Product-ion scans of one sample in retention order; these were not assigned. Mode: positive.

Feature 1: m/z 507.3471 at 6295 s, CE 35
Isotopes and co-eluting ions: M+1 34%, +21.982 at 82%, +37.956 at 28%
| 270.322 | 107 |
| 279.267 | 98 |
| 345.962 | 71 |
| 377.351 | 139 |
| 394.413 | 97 |
| 401.130 | 88 |
| 406.296 | 90 |
| 413.273 | 83 |
| 419.345 | 95 |
| 420.370 | 177 |
| 434.437 | 98 |
| 446.366 | 119 |
| 448.377 | 203 |
| 450.326 | 169 |
| 472.376 | 76 |
| 489.347 | 224 |
| 490.291 | 999 |
| 491.370 | 171 |

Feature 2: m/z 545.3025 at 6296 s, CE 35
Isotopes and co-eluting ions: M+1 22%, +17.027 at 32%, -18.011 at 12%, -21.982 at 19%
| 270.970 | 22 |
| 281.173 | 40 |
| 283.260 | 21 |
| 355.360 | 22 |
| 381.204 | 23 |
| 409.255 | 999 |
| 411.075 | 458 |
| 413.205 | 47 |
| 415.270 | 31 |
| 457.287 | 40 |
| 471.258 | 27 |
| 481.095 | 21 |
| 487.388 | 125 |
| 495.349 | 34 |
| 501.548 | 39 |
| 526.342 | 41 |
| 527.359 | 146 |

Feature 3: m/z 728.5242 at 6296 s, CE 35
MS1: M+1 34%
| 295.131 | 248 |
| 323.342 | 156 |
| 432.731 | 185 |
| 525.214 | 186 |
| 539.474 | 223 |
| 543.238 | 167 |
| 569.603 | 183 |
| 581.470 | 190 |
| 601.043 | 173 |
| 641.586 | 527 |
| 655.535 | 269 |
| 667.457 | 356 |
| 669.388 | 735 |
| 671.588 | 995 |
| 683.432 | 341 |
| 685.478 | 398 |
| 710.907 | 437 |
| 711.574 | 999 |

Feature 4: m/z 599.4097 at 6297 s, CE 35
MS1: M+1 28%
| 209.146 | 107 |
| 319.368 | 195 |
| 321.147 | 88 |
| 335.116 | 87 |
| 337.381 | 131 |
| 353.183 | 240 |
| 367.076 | 130 |
| 409.112 | 101 |
| 411.318 | 100 |
| 427.442 | 115 |
| 469.326 | 88 |
| 507.328 | 495 |
| 525.474 | 261 |
| 539.289 | 178 |
| 541.430 | 285 |
| 555.529 | 95 |
| 563.456 | 205 |
| 581.470 | 999 |

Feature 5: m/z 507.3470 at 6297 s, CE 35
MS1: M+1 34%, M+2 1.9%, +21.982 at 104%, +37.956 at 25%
| 237.119 | 121 |
| 268.049 | 128 |
| 277.286 | 140 |
| 309.362 | 105 |
| 334.191 | 136 |
| 336.161 | 99 |
| 363.701 | 113 |
| 390.291 | 111 |
| 406.334 | 247 |
| 408.273 | 139 |
| 420.432 | 136 |
| 447.994 | 243 |
| 448.851 | 231 |
| 449.551 | 109 |
| 461.686 | 92 |
| 464.353 | 92 |
| 490.337 | 999 |
| 491.215 | 245 |

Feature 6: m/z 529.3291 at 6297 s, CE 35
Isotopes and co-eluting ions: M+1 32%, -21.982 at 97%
| 393.237 | 469 |
| 394.244 | 999 |
| 395.333 | 373 |
| 396.265 | 499 |

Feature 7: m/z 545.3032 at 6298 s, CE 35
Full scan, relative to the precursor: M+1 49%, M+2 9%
| 255.089 | 25 |
| 339.216 | 32 |
| 409.044 | 999 |
| 410.388 | 111 |
| 411.232 | 414 |
| 413.306 | 49 |
| 455.394 | 23 |
| 457.362 | 62 |
| 459.214 | 20 |
| 471.238 | 48 |
| 481.268 | 30 |
| 484.288 | 22 |
| 485.239 | 23 |
| 487.361 | 174 |
| 501.531 | 45 |
| 513.214 | 29 |
| 526.201 | 33 |
| 527.355 | 146 |

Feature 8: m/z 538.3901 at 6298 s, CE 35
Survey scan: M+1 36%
| 252.102 | 67 |
| 281.219 | 999 |
| 282.324 | 410 |
| 299.204 | 226 |
| 362.951 | 66 |
| 407.357 | 77 |
| 436.704 | 67 |
| 438.373 | 92 |
| 450.538 | 120 |
| 464.308 | 68 |
| 478.004 | 120 |
| 480.228 | 193 |
| 489.107 | 82 |
| 502.492 | 67 |
| 506.586 | 147 |
| 507.275 | 140 |
| 520.214 | 178 |
| 521.295 | 227 |

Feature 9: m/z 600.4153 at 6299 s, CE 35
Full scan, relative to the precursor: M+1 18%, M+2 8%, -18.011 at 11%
| 222.012 | 135 |
| 237.199 | 167 |
| 250.192 | 177 |
| 263.281 | 209 |
| 297.950 | 141 |
| 319.329 | 152 |
| 440.677 | 142 |
| 445.279 | 131 |
| 468.322 | 162 |
| 486.459 | 177 |
| 490.148 | 122 |
| 508.394 | 424 |
| 512.320 | 165 |
| 554.414 | 135 |
| 564.440 | 202 |
| 569.280 | 164 |
| 582.424 | 999 |
| 583.311 | 120 |

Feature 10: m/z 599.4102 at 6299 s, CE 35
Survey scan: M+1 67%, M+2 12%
| 221.135 | 164 |
| 237.028 | 225 |
| 245.224 | 194 |
| 255.186 | 181 |
| 263.270 | 336 |
| 319.304 | 278 |
| 337.335 | 280 |
| 353.040 | 233 |
| 483.415 | 146 |
| 507.345 | 759 |
| 511.330 | 291 |
| 539.471 | 219 |
| 541.400 | 350 |
| 543.474 | 187 |
| 553.239 | 255 |
| 555.800 | 156 |
| 563.404 | 165 |
| 581.327 | 999 |

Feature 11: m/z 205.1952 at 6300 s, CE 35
| 81.037 | 45 |
| 92.960 | 21 |
| 94.963 | 224 |
| 107.036 | 107 |
| 109.008 | 357 |
| 121.043 | 277 |
| 123.066 | 158 |
| 135.083 | 496 |
| 149.071 | 999 |
| 163.093 | 140 |
| 177.151 | 31 |

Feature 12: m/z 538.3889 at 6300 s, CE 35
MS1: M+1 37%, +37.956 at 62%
| 281.296 | 999 |
| 299.302 | 127 |
| 322.307 | 55 |
| 377.372 | 49 |
| 390.237 | 43 |
| 434.534 | 59 |
| 450.222 | 51 |
| 464.189 | 129 |
| 475.327 | 80 |
| 478.303 | 169 |
| 479.694 | 58 |
| 480.413 | 70 |
| 489.413 | 97 |
| 492.495 | 85 |
| 503.000 | 44 |
| 506.917 | 170 |
| 520.372 | 424 |
| 521.443 | 96 |

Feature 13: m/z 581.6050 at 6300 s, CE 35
| 335.187 | 254 |
| 337.312 | 176 |
| 363.202 | 351 |
| 367.216 | 222 |
| 395.226 | 283 |
| 409.350 | 178 |
| 417.216 | 203 |
| 449.181 | 280 |
| 465.138 | 242 |
| 493.255 | 329 |
| 506.802 | 225 |
| 521.333 | 999 |
| 523.372 | 543 |
| 537.454 | 375 |
| 549.401 | 187 |
| 550.518 | 230 |
| 563.411 | 954 |
| 564.364 | 224 |

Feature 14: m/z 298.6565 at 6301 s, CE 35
| 106.924 | 769 |
| 208.870 | 919 |
| 241.050 | 844 |
| 242.922 | 999 |
| 281.264 | 999 |

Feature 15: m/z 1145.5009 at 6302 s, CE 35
| 973.024 | 999 |

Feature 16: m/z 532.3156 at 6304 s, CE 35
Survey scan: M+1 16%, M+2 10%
| 163.044 | 379 |
| 176.880 | 23 |
| 191.109 | 59 |
| 207.021 | 999 |
| 219.024 | 42 |
| 234.781 | 41 |
| 251.143 | 274 |
| 263.021 | 195 |
| 294.971 | 191 |
| 307.192 | 20 |
| 350.946 | 61 |
| 381.358 | 23 |
| 382.755 | 53 |
| 424.488 | 73 |
| 425.131 | 113 |
| 522.553 | 22 |

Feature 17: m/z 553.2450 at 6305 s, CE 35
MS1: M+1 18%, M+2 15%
| 167.046 | 197 |
| 282.290 | 127 |
| 304.299 | 151 |
| 309.365 | 119 |
| 336.048 | 228 |
| 367.292 | 169 |
| 388.134 | 141 |
| 395.215 | 175 |
| 426.510 | 227 |
| 446.283 | 149 |
| 460.193 | 125 |
| 462.451 | 162 |
| 507.419 | 276 |
| 517.301 | 167 |
| 529.519 | 139 |
| 534.844 | 344 |
| 535.479 | 999 |
| 539.789 | 185 |

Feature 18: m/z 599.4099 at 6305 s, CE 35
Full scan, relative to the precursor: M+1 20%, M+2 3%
| 209.244 | 152 |
| 221.125 | 161 |
| 270.165 | 107 |
| 274.256 | 138 |
| 359.761 | 160 |
| 365.391 | 106 |
| 408.098 | 98 |
| 446.727 | 115 |
| 507.616 | 480 |
| 508.400 | 999 |
| 520.184 | 403 |
| 521.247 | 112 |
| 542.306 | 361 |
| 554.081 | 136 |
| 564.484 | 305 |
| 581.908 | 204 |
| 582.617 | 305 |
| 583.383 | 144 |

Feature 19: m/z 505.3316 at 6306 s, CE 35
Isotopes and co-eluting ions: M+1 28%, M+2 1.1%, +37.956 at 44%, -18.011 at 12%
| 204.090 | 367 |
| 291.693 | 261 |
| 324.085 | 999 |
| 337.000 | 383 |
| 343.010 | 384 |
| 348.940 | 273 |
| 372.144 | 552 |
| 374.118 | 459 |
| 409.975 | 650 |
| 410.951 | 587 |
| 413.819 | 483 |
| 414.928 | 459 |
| 417.019 | 574 |
| 446.048 | 726 |
| 451.881 | 464 |
| 460.706 | 317 |
| 465.178 | 721 |
| 488.220 | 776 |

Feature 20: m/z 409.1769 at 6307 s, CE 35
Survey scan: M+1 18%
| 144.950 | 128 |
| 167.079 | 107 |
| 227.188 | 289 |
| 247.077 | 132 |
| 305.064 | 113 |
| 313.107 | 126 |
| 318.807 | 893 |
| 321.286 | 187 |
| 325.218 | 206 |
| 337.198 | 158 |
| 342.101 | 174 |
| 343.928 | 140 |
| 349.039 | 999 |
| 351.224 | 312 |
| 363.147 | 392 |
| 380.869 | 307 |
| 391.169 | 891 |
| 392.871 | 116 |

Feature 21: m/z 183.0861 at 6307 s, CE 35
| 68.979 | 27 |
| 98.993 | 24 |
| 111.024 | 36 |
| 128.857 | 102 |
| 138.928 | 73 |
| 141.977 | 999 |
| 146.988 | 576 |
| 164.918 | 968 |

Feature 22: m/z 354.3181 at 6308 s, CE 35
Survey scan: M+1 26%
| 295.099 | 68 |
| 313.176 | 999 |
| 330.996 | 325 |
| 336.201 | 28 |

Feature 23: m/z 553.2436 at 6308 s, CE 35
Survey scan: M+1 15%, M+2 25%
| 371.324 | 139 |
| 378.453 | 104 |
| 462.677 | 999 |
| 465.684 | 142 |
| 467.373 | 149 |
| 486.694 | 254 |
| 492.661 | 111 |
| 495.112 | 209 |
| 504.913 | 110 |
| 512.003 | 169 |
| 516.740 | 134 |
| 522.299 | 87 |
| 523.499 | 150 |
| 526.007 | 120 |
| 529.571 | 111 |
| 534.699 | 419 |
| 535.524 | 318 |
| 543.449 | 194 |

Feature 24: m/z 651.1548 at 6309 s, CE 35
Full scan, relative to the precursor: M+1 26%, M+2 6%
| 271.123 | 999 |
| 272.112 | 565 |
| 404.228 | 22 |
| 433.054 | 39 |
| 434.163 | 50 |
| 475.160 | 28 |
| 476.176 | 24 |
| 519.082 | 380 |
| 520.191 | 627 |
| 565.211 | 34 |
| 566.225 | 52 |

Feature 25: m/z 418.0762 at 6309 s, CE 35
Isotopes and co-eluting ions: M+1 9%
| 173.988 | 57 |
| 199.864 | 228 |
| 235.964 | 142 |
| 254.005 | 999 |
| 279.981 | 173 |
| 291.941 | 243 |
| 295.997 | 89 |
| 303.966 | 36 |
| 322.032 | 678 |

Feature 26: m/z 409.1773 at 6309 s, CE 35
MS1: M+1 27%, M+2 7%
| 189.014 | 246 |
| 247.256 | 349 |
| 307.012 | 254 |
| 317.743 | 719 |
| 318.919 | 929 |
| 321.263 | 280 |
| 348.868 | 999 |
| 351.246 | 511 |
| 352.778 | 300 |
| 358.754 | 188 |
| 365.366 | 190 |
| 367.897 | 489 |
| 378.296 | 197 |
| 381.250 | 401 |
| 384.074 | 217 |
| 391.270 | 610 |
| 392.422 | 276 |
| 400.351 | 573 |

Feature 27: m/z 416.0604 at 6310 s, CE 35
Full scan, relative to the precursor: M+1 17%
| 133.004 | 58 |
| 197.937 | 191 |
| 233.775 | 94 |
| 252.032 | 993 |
| 278.036 | 137 |
| 289.983 | 319 |
| 294.043 | 120 |
| 295.994 | 999 |
| 301.831 | 139 |
| 320.105 | 927 |
| 322.020 | 42 |
| 326.086 | 431 |
| 338.075 | 46 |
| 374.895 | 47 |
| 384.301 | 86 |
| 397.164 | 100 |
| 398.105 | 88 |
| 406.147 | 43 |

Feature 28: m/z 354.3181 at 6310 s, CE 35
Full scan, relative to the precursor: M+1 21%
| 258.031 | 63 |
| 272.126 | 24 |
| 295.186 | 77 |
| 313.129 | 999 |
| 326.284 | 34 |
| 331.018 | 400 |
| 336.020 | 42 |

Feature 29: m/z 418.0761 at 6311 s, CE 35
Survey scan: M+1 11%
| 173.847 | 65 |
| 199.893 | 239 |
| 235.836 | 169 |
| 253.996 | 999 |
| 279.876 | 181 |
| 292.039 | 215 |
| 295.977 | 78 |
| 303.964 | 40 |
| 322.012 | 741 |

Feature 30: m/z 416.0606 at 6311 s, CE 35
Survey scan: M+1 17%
| 132.937 | 47 |
| 197.925 | 85 |
| 217.215 | 46 |
| 233.781 | 96 |
| 252.026 | 582 |
| 277.921 | 85 |
| 289.935 | 211 |
| 293.950 | 44 |
| 296.026 | 999 |
| 302.148 | 53 |
| 320.011 | 664 |
| 326.031 | 404 |
| 355.894 | 60 |
| 370.045 | 43 |
| 374.909 | 48 |
| 384.255 | 88 |
| 398.196 | 54 |
| 406.382 | 52 |

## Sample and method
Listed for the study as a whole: Petroselinum crispum, blank sample
Instrument: LTQ-FT (Thermo Fisher Scientific)
This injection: organism: Petroselinum crispum; treatment: greenhouse grown, 15N labeled; tissue: shoot; cultivar: Paramount
Project: LC-MS analysis of parsley
